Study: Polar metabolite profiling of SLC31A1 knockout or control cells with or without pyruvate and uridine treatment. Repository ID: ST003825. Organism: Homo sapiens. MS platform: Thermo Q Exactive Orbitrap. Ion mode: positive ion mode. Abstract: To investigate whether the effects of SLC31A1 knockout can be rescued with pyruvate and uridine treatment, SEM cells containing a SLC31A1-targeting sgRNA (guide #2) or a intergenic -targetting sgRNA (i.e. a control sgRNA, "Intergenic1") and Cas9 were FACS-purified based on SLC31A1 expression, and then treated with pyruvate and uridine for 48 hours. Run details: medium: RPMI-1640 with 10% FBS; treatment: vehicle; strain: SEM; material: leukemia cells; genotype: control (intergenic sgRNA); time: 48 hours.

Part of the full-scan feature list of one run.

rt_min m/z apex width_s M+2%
8.95 144.982 3.1e5 43 -
8.95 370.051 3.0e5 18 -
8.95 428.138 2.8e5 50 -
8.95 339.070 2.3e5 41 -
8.95 507.126 1.7e5 10 -
8.95 695.128 1.3e5 7 -
8.95 80.049 1.2e5 15 -
8.95 75.031 1.1e5 7 -
8.95 207.061 8.6e4 28 -
8.95 231.050 8.3e4 12 -
8.95 73.789 8.2e4 9 -
8.95 458.149 7.9e4 10 -
8.95 161.165 6.1e4 13 -
8.97 408.112 1.9e5 37 -
8.97 693.130 1.8e5 35 -
8.97 442.117 1.3e5 38 -
8.97 409.096 1.2e5 43 -
8.97 421.334 9.7e4 27 -
8.97 141.066 9.6e4 37 -
8.97 420.318 9.3e4 34 -
8.97 351.055 7.6e4 18 -
8.97 195.069 7.5e4 15 -
8.97 205.082 5.6e4 13 -
9.00 363.091 3.4e5 33 -
9.00 73.790 2.6e5 10 -
9.00 85.052 2.2e5 10 -
9.00 848.125 1.8e5 10 -
9.00 539.172 1.5e5 7 -
9.00 434.077 8.7e4 10 -
9.00 143.082 7.7e4 6 -
9.02 414.123 1.6e5 43 -
9.02 130.034 1.5e5 13 -
9.02 190.119 1.2e5 15 -
9.02 431.057 1.0e5 13 -
9.02 259.092 1.0e5 28 -
9.02 177.160 8.9e4 18 -
9.02 73.901 6.1e4 6 -
9.05 181.097 2.4e5 21 -
9.05 102.128 2.1e5 252 -
9.05 130.066 1.3e5 10 -
9.05 115.050 1.0e5 52 -
9.05 225.039 9.8e4 21 -
9.05 147.094 9.6e4 12 -
9.05 127.050 9.6e4 18 -
9.05 231.061 9.0e4 12 -
9.05 124.063 7.1e4 15 -
9.05 395.128 5.5e4 13 -
9.07 134.058 3.9e5 12 -
9.07 155.043 3.7e5 10 -
9.07 74.023 3.7e5 13 -
9.07 543.168 3.5e5 13 -
9.07 157.061 3.3e5 12 -
9.07 245.077 2.7e5 16 -
9.07 457.129 2.5e5 9 -
9.07 492.114 2.2e5 15 -
9.07 321.079 1.2e5 35 -
9.07 254.087 9.8e4 13 -
9.07 433.329 9.1e4 38 -
9.07 390.102 8.9e4 21 -
9.07 170.045 8.8e4 12 -
9.07 234.097 8.1e4 22 -
9.09 301.114 1.5e5 12 -
9.09 513.156 1.1e5 6 -
9.09 318.080 9.6e4 50 -
9.09 155.081 7.8e4 30 -
9.09 173.092 7.2e4 18 -
9.09 122.071 6.7e4 28 -
9.12 301.052 3.8e5 12 -
9.12 281.061 2.7e5 40 -
9.12 569.144 2.6e5 15 -
9.12 133.057 2.5e5 6 -
9.12 200.055 2.3e5 19 -
9.12 369.052 2.1e5 27 -
9.12 309.092 1.3e5 10 -
9.12 244.165 1.0e5 24 -
9.12 209.044 9.5e4 33 -
9.12 299.072 9.0e4 21 -
9.12 364.096 8.7e4 22 -
9.12 253.092 8.4e4 21 -
9.12 217.082 8.3e4 15 -
9.12 350.107 8.2e4 22 -
9.12 421.107 7.7e4 24 -
9.12 184.060 7.2e4 21 -
9.12 434.111 5.8e4 10 -
9.14 188.055 2.9e5 16 -
9.14 303.081 2.7e5 13 -
9.14 340.086 2.7e5 18 -
9.14 410.128 2.1e5 22 -
9.14 127.039 1.5e5 13 -
9.14 373.074 1.3e5 43 -
9.14 365.106 1.1e5 94 -
9.14 308.097 7.5e4 21 -
9.14 216.086 6.5e4 7 -
9.14 387.090 6.0e4 12 -
9.14 344.096 5.3e4 10 -
9.17 190.071 3.6e5 12 -
9.17 248.124 3.5e5 22 -
9.17 144.066 2.4e5 28 -
9.17 473.118 1.8e5 9 -
9.17 164.055 1.7e5 13 -
9.17 346.062 1.3e5 33 -
9.17 329.047 1.3e5 22 -
9.17 277.074 1.1e5 25 -
9.17 429.059 1.0e5 27 -
9.17 317.047 1.0e5 15 -
9.17 267.097 1.0e5 10 -
9.17 151.096 9.8e4 34 -
9.17 183.076 9.6e4 33 -
9.17 271.043 7.7e4 10 -
9.17 185.056 7.3e4 13 -
9.17 211.071 6.5e4 15 -
9.17 272.172 6.0e4 10 -
9.19 363.052 2.0e5 13 -
9.19 449.089 1.7e5 16 -
9.19 316.063 1.6e5 13 -
9.19 345.041 1.1e5 9 -
9.19 376.094 1.1e5 38 -
9.19 323.144 9.8e4 22 -
9.19 447.073 7.7e4 13 -
9.19 159.185 7.4e4 15 -
9.19 451.106 6.6e4 15 -
9.19 139.050 6.6e4 28 -
9.19 233.066 6.0e4 28 -
9.22 291.068 2.7e5 15 -
9.22 238.092 2.3e5 43 -
9.22 290.098 2.0e5 12 -
9.22 407.081 1.7e5 24 -
9.22 305.086 9.8e4 16 -
9.22 277.102 9.7e4 19 -
9.22 216.050 8.1e4 24 -
9.22 165.113 7.8e4 28 -
9.22 263.124 6.8e4 15 -
9.22 414.103 6.3e4 12 -
9.22 329.086 5.6e4 16 -
9.24 180.087 2.6e5 21 -
9.24 323.107 1.5e5 25 -
9.24 412.040 1.3e5 15 -
9.24 389.070 1.2e5 30 -
9.24 361.171 8.4e4 7 -
9.24 427.098 8.2e4 12 -
9.24 538.044 6.7e4 16 -
9.24 463.105 5.5e4 12 -
9.27 361.182 3.9e5 13 -
9.27 507.113 1.3e5 15 -
9.27 371.040 1.3e5 22 -
9.27 168.066 7.1e4 21 -
9.27 128.071 6.8e4 27 -
9.27 470.112 6.0e4 18 -
9.29 364.123 2.7e5 28 -
9.29 196.060 1.5e5 18 -
9.29 494.150 1.3e5 9 -
9.29 480.134 1.2e5 16 -
9.29 146.165 8.1e4 12 -
9.29 556.148 7.9e4 22 -
9.29 154.044 7.1e4 13 -
9.29 460.203 6.1e4 21 -
9.32 221.003 2.8e5 10 -
9.32 194.118 1.9e5 28 -
9.32 227.114 1.0e5 12 -
9.32 359.059 1.0e5 24 -
9.32 190.082 9.4e4 22 -
9.32 188.092 9.2e4 24 -
9.32 230.140 8.9e4 28 -
9.32 365.069 8.2e4 15 -
9.32 461.358 7.2e4 9 -
9.34 172.060 2.5e5 27 -
9.34 85.028 2.4e5 16 -
9.34 90.091 1.6e5 40 -
9.34 101.060 1.3e5 21 -
9.34 226.038 1.1e5 9 -
9.34 574.159 9.9e4 12 -
9.34 88.112 9.4e4 27 -
9.34 358.123 7.9e4 24 -
9.34 510.144 7.8e4 10 -
9.34 140.126 7.7e4 38 -
9.34 526.140 6.7e4 16 -
9.37 265.112 3.9e5 30 -
9.37 184.181 1.2e5 74 -
9.37 583.160 1.1e5 9 -
9.37 189.087 9.6e4 16 -
9.37 602.155 8.9e4 12 -
9.37 528.156 8.6e4 10 -
9.37 242.077 8.3e4 7 -
9.37 232.093 6.6e4 15 -
9.37 416.138 4.8e4 9 -
9.39 537.042 3.8e5 19 -
9.39 295.113 2.7e5 9 -
9.39 317.082 2.7e5 9 -
9.39 479.130 1.3e5 7 -
9.39 227.103 1.2e5 27 -
9.39 89.055 1.0e5 12 -
9.39 75.100 9.4e4 30 -
9.39 107.065 9.0e4 7 -
9.39 75.031 7.9e4 9 -
9.39 470.149 7.8e4 9 -
9.39 158.165 5.9e4 15 -
9.39 769.162 5.5e4 9 -
9.39 491.101 4.4e4 12 -
9.42 238.045 3.8e5 6 -
9.42 475.047 1.8e5 12 -
